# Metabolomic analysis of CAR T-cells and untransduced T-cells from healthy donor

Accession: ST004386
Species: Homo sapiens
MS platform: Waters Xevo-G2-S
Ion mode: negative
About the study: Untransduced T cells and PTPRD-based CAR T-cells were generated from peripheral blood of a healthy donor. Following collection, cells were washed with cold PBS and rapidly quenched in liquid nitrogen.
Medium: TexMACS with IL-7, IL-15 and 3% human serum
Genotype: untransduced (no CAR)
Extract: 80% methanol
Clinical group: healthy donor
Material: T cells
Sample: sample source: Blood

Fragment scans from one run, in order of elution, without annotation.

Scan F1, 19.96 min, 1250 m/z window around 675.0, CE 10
strong (>30%): 99.93 134.05 147.90 148.90 207.87 225.88 243.89 292.82 558.92
medium (5-30%): 309.82

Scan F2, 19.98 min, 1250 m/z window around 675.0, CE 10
strong (>30%): 78.97 99.93 134.05 147.90 148.91 207.87 225.88 243.89 292.82 558.92

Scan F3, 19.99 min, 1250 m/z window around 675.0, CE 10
strong (>30%): 99.93 134.05 147.90 148.91 207.87 225.88 243.89 292.82 558.92
medium (5-30%): 309.82

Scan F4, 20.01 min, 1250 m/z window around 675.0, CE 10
strong (>30%): 99.93 134.05 147.90 148.91 207.87 225.88 243.89 292.82 558.92
medium (5-30%): 149.91

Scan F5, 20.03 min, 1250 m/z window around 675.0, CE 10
strong (>30%): 99.93 134.05 147.90 148.90 149.91 207.87 225.88 243.89 292.82 558.92

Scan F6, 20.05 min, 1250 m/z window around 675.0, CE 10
strong (>30%): 99.93 134.05 147.90 148.91 149.91 207.87 225.88 243.89 292.82 558.92

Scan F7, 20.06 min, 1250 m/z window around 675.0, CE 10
strong (>30%): 99.93 134.05 138.95 147.90 207.87 225.88 243.89 292.82 558.92
medium (5-30%): 148.91

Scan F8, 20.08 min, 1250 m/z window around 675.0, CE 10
strong (>30%): 99.93 134.05 147.90 207.87 225.88 243.89 292.82 558.92
medium (5-30%): 78.96 148.91

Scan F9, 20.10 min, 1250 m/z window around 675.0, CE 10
strong (>30%): 99.93 134.05 147.90 207.87 225.88 243.89 292.82 558.92
medium (5-30%): 148.90 309.83

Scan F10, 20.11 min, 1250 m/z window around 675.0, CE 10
strong (>30%): 99.93 134.05 147.90 207.87 225.88 243.89 292.82 558.92
medium (5-30%): 148.91 149.91

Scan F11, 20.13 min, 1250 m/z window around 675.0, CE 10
strong (>30%): 99.93 134.05 147.90 207.87 225.88 243.89 292.82 558.92
medium (5-30%): 116.93 149.91

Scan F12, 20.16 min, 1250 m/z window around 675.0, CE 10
strong (>30%): 99.93 134.05 147.90 207.87 225.88 243.89 292.82 558.92
medium (5-30%): 116.93 303.86

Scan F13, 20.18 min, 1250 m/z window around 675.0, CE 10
strong (>30%): 99.93 134.05 147.90 207.87 225.88 243.89 292.82 558.92
medium (5-30%): 116.93 303.86

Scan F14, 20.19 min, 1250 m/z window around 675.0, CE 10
strong (>30%): 99.93 116.93 134.05 147.90 207.87 225.88 243.89 292.82 558.92
medium (5-30%): 149.91

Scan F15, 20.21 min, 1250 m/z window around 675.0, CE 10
strong (>30%): 99.93 134.05 147.90 207.87 225.88 243.89 292.82 558.92
medium (5-30%): 116.93 303.86

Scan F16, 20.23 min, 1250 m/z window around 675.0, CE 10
strong (>30%): 99.93 134.05 147.90 207.87 225.88 243.89 292.82 558.92
medium (5-30%): 116.93 303.86

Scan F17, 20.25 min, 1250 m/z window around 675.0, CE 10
strong (>30%): 99.93 134.05 147.90 207.87 225.88 243.89 292.82 558.92
medium (5-30%): 138.95 303.86

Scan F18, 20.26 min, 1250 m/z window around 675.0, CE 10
strong (>30%): 99.93 134.05 147.90 207.87 225.88 243.89 292.82 558.92
medium (5-30%): 116.93 303.86

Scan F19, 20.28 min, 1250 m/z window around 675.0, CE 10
strong (>30%): 99.93 134.05 147.90 207.87 225.88 243.89 292.82 558.92
medium (5-30%): 116.93 303.86

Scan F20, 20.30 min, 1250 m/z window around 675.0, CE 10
strong (>30%): 99.93 134.05 147.90 207.87 225.88 243.89 292.82 558.92
medium (5-30%): 116.93 303.86

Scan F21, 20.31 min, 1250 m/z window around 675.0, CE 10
strong (>30%): 99.93 134.05 147.90 207.87 225.88 243.89 292.82 558.92
medium (5-30%): 116.93 303.86

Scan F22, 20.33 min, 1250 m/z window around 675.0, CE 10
strong (>30%): 99.93 147.90 207.87 225.88 243.89 292.82 558.92
medium (5-30%): 116.93 134.05 303.86

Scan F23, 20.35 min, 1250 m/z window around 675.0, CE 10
strong (>30%): 99.93 134.05 147.90 207.87 225.88 243.89 292.82 558.92
medium (5-30%): 116.93 303.86

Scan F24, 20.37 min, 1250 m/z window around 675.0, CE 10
strong (>30%): 99.93 134.05 147.90 207.87 225.88 243.89 292.82 558.92
medium (5-30%): 138.95 303.86

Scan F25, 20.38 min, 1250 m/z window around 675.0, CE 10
strong (>30%): 99.93 134.05 147.90 207.87 225.88 243.89 292.82 558.92
medium (5-30%): 116.93 138.95

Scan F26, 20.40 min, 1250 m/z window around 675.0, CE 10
strong (>30%): 99.93 134.05 147.90 207.87 225.88 243.89 292.82 558.92
medium (5-30%): 116.93 303.86

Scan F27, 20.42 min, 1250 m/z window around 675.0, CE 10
strong (>30%): 99.93 134.05 147.90 207.87 225.88 243.89 292.82 558.92
medium (5-30%): 116.93 303.86

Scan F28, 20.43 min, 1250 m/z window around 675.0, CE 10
strong (>30%): 99.93 147.90 207.87 225.88 243.89 292.82 558.92
medium (5-30%): 134.05 138.95 303.86

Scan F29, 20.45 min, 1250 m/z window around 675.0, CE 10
strong (>30%): 99.93 147.90 207.87 225.88 243.89 292.82 558.92
medium (5-30%): 134.05 174.96 303.86

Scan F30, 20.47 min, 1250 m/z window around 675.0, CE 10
strong (>30%): 99.93 147.90 207.87 225.88 243.89 292.82 558.92
medium (5-30%): 134.05 138.95 303.86

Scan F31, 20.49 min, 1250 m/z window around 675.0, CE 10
strong (>30%): 99.93 147.90 207.87 225.88 243.89 292.82 558.92
medium (5-30%): 134.05 174.96 303.86

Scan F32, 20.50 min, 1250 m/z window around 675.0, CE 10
strong (>30%): 99.93 147.90 207.87 225.88 243.89 292.82 558.92
medium (5-30%): 134.05 138.95 174.96

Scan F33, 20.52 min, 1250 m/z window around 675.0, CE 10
strong (>30%): 99.93 147.90 207.87 225.88 243.89 292.82 558.92
medium (5-30%): 134.05 138.95 303.86

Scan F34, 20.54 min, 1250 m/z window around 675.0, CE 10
strong (>30%): 99.93 147.90 207.87 225.88 243.89 292.82 558.92
medium (5-30%): 134.05 138.95 174.96

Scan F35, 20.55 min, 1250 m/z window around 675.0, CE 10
strong (>30%): 99.93 147.90 207.87 225.88 243.89 292.82 558.92
medium (5-30%): 96.97 138.95 174.96

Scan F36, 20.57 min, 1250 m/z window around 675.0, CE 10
strong (>30%): 99.93 147.90 207.86 225.88 243.89 292.82 558.92
medium (5-30%): 136.95 138.95 174.96

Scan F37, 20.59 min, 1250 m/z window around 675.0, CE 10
strong (>30%): 96.97 99.93 147.90 207.87 225.88 243.89 292.82 558.92
medium (5-30%): 138.95 174.96

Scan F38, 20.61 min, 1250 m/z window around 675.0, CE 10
strong (>30%): 96.97 99.93 147.90 207.87 225.88 243.89 292.82 558.92
medium (5-30%): 174.96 303.86

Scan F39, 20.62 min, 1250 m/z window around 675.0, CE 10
strong (>30%): 96.97 99.93 147.90 174.96 207.87 225.88 243.89 292.82 303.86 558.92

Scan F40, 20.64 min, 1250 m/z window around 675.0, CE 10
strong (>30%): 96.97 99.93 138.95 147.90 174.96 207.87 225.88 243.89 292.82 558.92

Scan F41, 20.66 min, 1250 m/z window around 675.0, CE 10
strong (>30%): 96.97 99.93 138.95 147.90 174.96 207.87 225.88 243.89 292.82 558.92

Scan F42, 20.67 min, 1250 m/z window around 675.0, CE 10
strong (>30%): 96.97 99.93 147.90 174.96 207.87 225.88 243.89 292.82 558.92
medium (5-30%): 303.86

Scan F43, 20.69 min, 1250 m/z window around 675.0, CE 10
strong (>30%): 96.97 99.93 138.95 147.90 174.96 207.87 225.88 243.89 292.82 558.92

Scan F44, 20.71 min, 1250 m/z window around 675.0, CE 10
strong (>30%): 96.97 99.93 138.95 147.90 207.87 225.88 243.89 292.82 558.92
medium (5-30%): 174.96

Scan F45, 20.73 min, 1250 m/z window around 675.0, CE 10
strong (>30%): 96.97 99.93 147.90 207.87 225.88 243.89 292.82 558.92
medium (5-30%): 136.95 138.95

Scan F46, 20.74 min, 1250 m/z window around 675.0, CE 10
strong (>30%): 96.97 99.93 138.95 147.90 174.96 207.87 225.88 243.89 292.82 558.92

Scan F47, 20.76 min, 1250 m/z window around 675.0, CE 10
strong (>30%): 96.97 99.93 138.95 147.90 174.96 207.87 225.88 243.89 292.82 558.92

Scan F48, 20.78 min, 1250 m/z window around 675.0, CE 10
strong (>30%): 96.96 99.93 138.95 147.90 174.96 207.87 225.88 243.89 292.82 558.92

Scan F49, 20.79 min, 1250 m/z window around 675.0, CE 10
strong (>30%): 96.97 99.93 147.90 174.96 207.87 225.88 243.89 292.82 558.92
medium (5-30%): 245.88

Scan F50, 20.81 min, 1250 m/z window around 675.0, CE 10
strong (>30%): 96.97 99.93 138.95 147.90 207.87 225.88 243.89 292.82 303.86 558.92

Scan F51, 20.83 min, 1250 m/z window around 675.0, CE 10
strong (>30%): 96.97 99.93 138.95 147.90 174.96 207.87 225.88 243.89 292.82 558.92

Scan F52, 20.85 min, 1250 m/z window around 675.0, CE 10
strong (>30%): 96.97 99.93 138.95 147.90 174.96 207.87 225.88 243.89 292.82 558.92

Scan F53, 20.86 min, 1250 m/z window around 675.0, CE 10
strong (>30%): 96.97 99.93 138.95 147.90 174.96 207.87 225.88 243.89 292.82 558.92

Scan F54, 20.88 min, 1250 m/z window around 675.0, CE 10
strong (>30%): 96.97 99.93 138.95 147.90 174.96 207.87 225.88 243.89 292.82 558.92

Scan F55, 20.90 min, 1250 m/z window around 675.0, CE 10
strong (>30%): 96.97 99.93 138.95 147.90 174.96 207.87 225.88 243.89 292.82
medium (5-30%): 558.92

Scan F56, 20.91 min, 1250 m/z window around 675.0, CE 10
strong (>30%): 96.97 99.93 138.95 147.90 174.96 207.87 225.88 243.89 292.82 558.92

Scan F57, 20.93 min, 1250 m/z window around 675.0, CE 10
strong (>30%): 96.97 99.93 138.95 147.90 174.96 207.87 225.88 243.89 292.82 303.86

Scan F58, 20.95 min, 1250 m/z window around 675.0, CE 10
strong (>30%): 96.97 99.93 138.95 147.90 174.96 207.87 225.88 243.89 292.82
medium (5-30%): 303.86

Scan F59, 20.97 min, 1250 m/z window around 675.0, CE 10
strong (>30%): 96.97 99.93 138.95 147.90 174.96 207.87 225.88 243.89 292.82 303.86

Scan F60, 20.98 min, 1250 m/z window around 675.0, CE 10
strong (>30%): 96.97 99.93 138.95 147.90 174.96 207.87 225.88 243.89 292.82 303.86

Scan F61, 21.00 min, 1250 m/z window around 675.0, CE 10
strong (>30%): 96.97 99.93 147.90 174.96 207.87 225.88 243.89 292.82 303.86 558.92

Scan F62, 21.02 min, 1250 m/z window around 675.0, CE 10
strong (>30%): 96.97 99.93 138.95 147.90 174.96 207.87 225.88 243.89 292.82
medium (5-30%): 118.94

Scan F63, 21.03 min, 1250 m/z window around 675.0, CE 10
strong (>30%): 96.97 99.93 138.95 147.90 174.96 207.87 225.88 243.89 292.82
medium (5-30%): 303.86

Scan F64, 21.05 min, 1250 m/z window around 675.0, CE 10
strong (>30%): 96.97 99.93 138.95 147.90 174.96 207.87 225.88 243.89 292.82 303.86

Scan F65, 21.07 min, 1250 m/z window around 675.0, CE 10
strong (>30%): 96.97 99.93 138.95 147.90 174.96 207.87 225.88 243.89 292.82 303.86

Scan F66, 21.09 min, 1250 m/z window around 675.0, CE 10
strong (>30%): 96.97 99.93 138.95 147.90 174.96 207.87 225.88 243.89 292.82 303.86

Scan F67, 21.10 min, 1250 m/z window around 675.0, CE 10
strong (>30%): 96.97 99.93 138.95 147.90 174.96 207.87 225.88 243.89 292.82 303.86

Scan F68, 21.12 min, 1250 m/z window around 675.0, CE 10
strong (>30%): 96.97 99.93 138.95 147.90 174.96 207.87 225.88 243.89 292.82
medium (5-30%): 303.86

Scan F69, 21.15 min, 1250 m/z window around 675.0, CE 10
strong (>30%): 96.97 99.93 138.95 147.90 174.96 207.87 225.88 243.89 292.82 303.86

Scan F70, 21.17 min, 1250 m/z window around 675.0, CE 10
strong (>30%): 96.97 99.93 138.95 147.90 174.96 207.87 225.88 243.89 292.82
medium (5-30%): 303.86

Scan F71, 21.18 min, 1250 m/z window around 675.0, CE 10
strong (>30%): 96.97 99.93 138.95 147.90 174.96 207.87 225.88 243.89 292.82
medium (5-30%): 303.86

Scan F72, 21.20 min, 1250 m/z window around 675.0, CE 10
strong (>30%): 99.93 136.95 138.95 147.90 174.96 207.87 225.88 243.89 292.82 303.86

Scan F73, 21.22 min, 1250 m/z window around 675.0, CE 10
strong (>30%): 96.97 99.93 138.95 147.90 174.96 207.87 225.88 243.89 292.82 303.86

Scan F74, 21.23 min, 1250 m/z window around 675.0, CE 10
strong (>30%): 96.97 99.93 138.95 147.90 174.96 207.87 225.88 243.89 292.82 303.86

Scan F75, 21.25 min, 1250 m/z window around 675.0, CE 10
strong (>30%): 99.93 138.95 147.90 174.96 207.87 225.88 243.89 292.82 303.86
medium (5-30%): 96.97

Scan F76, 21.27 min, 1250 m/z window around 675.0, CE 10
strong (>30%): 96.97 99.93 138.95 147.90 174.96 207.87 225.88 243.89 292.82 303.86

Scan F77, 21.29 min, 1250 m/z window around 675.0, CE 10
strong (>30%): 96.97 99.93 138.95 147.90 174.96 207.87 225.88 243.89 292.82
medium (5-30%): 303.86

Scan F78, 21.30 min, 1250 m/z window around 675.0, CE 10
strong (>30%): 96.97 99.93 138.95 147.90 174.96 207.87 225.88 243.89 292.82 303.86

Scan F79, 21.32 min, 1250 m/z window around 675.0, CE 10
strong (>30%): 99.93 136.95 138.95 147.90 174.96 207.87 225.88 243.89 292.82 303.86

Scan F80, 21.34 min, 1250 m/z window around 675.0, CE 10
strong (>30%): 99.93 136.95 138.95 147.90 174.96 207.86 225.88 243.89 292.82
medium (5-30%): 96.97

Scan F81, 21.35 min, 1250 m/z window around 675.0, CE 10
strong (>30%): 96.97 99.93 136.95 138.95 147.90 174.96 207.87 225.88 243.89 292.82

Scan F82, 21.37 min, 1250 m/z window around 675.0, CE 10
strong (>30%): 99.93 138.95 147.90 174.96 207.87 225.88 243.89 292.82 303.86
medium (5-30%): 118.94

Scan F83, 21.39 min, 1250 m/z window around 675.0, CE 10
strong (>30%): 99.93 138.95 147.90 174.96 207.87 225.88 243.89 292.82 303.86
medium (5-30%): 96.97

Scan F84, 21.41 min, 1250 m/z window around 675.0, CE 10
strong (>30%): 99.93 136.95 138.95 147.90 174.96 207.87 225.88 243.89 292.82 303.86

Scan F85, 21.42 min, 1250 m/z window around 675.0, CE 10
strong (>30%): 99.93 138.95 147.90 174.96 207.87 225.88 243.89 292.82
medium (5-30%): 118.94 130.97

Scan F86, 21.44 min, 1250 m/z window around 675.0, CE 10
strong (>30%): 99.93 136.95 138.95 147.90 174.96 207.87 225.88 243.89 292.82 303.86

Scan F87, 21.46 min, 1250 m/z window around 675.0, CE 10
strong (>30%): 99.93 138.95 147.90 174.96 207.87 225.88 243.89 292.82
medium (5-30%): 130.97 303.86

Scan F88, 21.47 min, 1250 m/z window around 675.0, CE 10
strong (>30%): 99.93 130.97 138.95 147.90 174.96 207.87 225.88 243.89 292.82 303.86

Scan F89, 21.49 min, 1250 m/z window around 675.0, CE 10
strong (>30%): 99.93 118.94 138.95 147.90 174.96 207.87 225.88 243.89 292.82 303.86

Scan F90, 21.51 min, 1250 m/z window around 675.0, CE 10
strong (>30%): 99.93 118.94 138.95 147.90 174.96 207.87 225.88 243.89 292.82 303.86

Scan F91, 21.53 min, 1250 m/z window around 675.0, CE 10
strong (>30%): 136.95 138.95 147.90 174.96 207.86 225.88 243.89 292.82
medium (5-30%): 99.93 303.86

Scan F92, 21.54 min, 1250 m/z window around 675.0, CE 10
strong (>30%): 118.94 136.95 138.95 147.90 174.96 207.87 225.88 243.89 292.82 303.86

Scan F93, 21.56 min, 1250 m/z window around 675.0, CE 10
strong (>30%): 99.93 136.95 138.95 147.90 174.96 207.87 225.88 243.89 292.82 303.86

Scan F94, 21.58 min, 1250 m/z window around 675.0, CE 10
strong (>30%): 99.93 138.95 147.90 174.96 207.87 225.88 243.89 292.82
medium (5-30%): 136.95 303.86

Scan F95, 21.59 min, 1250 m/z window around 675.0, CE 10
strong (>30%): 138.95 147.90 174.96 207.87 225.88 243.89 292.82 303.86
medium (5-30%): 99.93 136.95

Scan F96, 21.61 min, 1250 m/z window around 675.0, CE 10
strong (>30%): 99.93 138.95 147.90 174.96 207.87 225.88 243.89 292.82 303.86
medium (5-30%): 118.94

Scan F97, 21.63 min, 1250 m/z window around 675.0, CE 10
strong (>30%): 99.93 136.94 138.95 147.90 174.96 207.87 225.88 243.89 292.82 303.85

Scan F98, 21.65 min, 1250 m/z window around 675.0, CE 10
strong (>30%): 99.93 136.95 138.95 147.90 174.96 207.87 225.88 243.89 303.86
medium (5-30%): 130.97

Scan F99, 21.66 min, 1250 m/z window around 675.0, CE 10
strong (>30%): 99.93 136.95 138.95 147.90 174.96 207.87 225.88 243.89 292.82 303.86

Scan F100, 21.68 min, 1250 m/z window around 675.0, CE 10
strong (>30%): 99.93 130.97 136.95 138.95 147.90 174.96 207.87 225.88 243.89 303.86
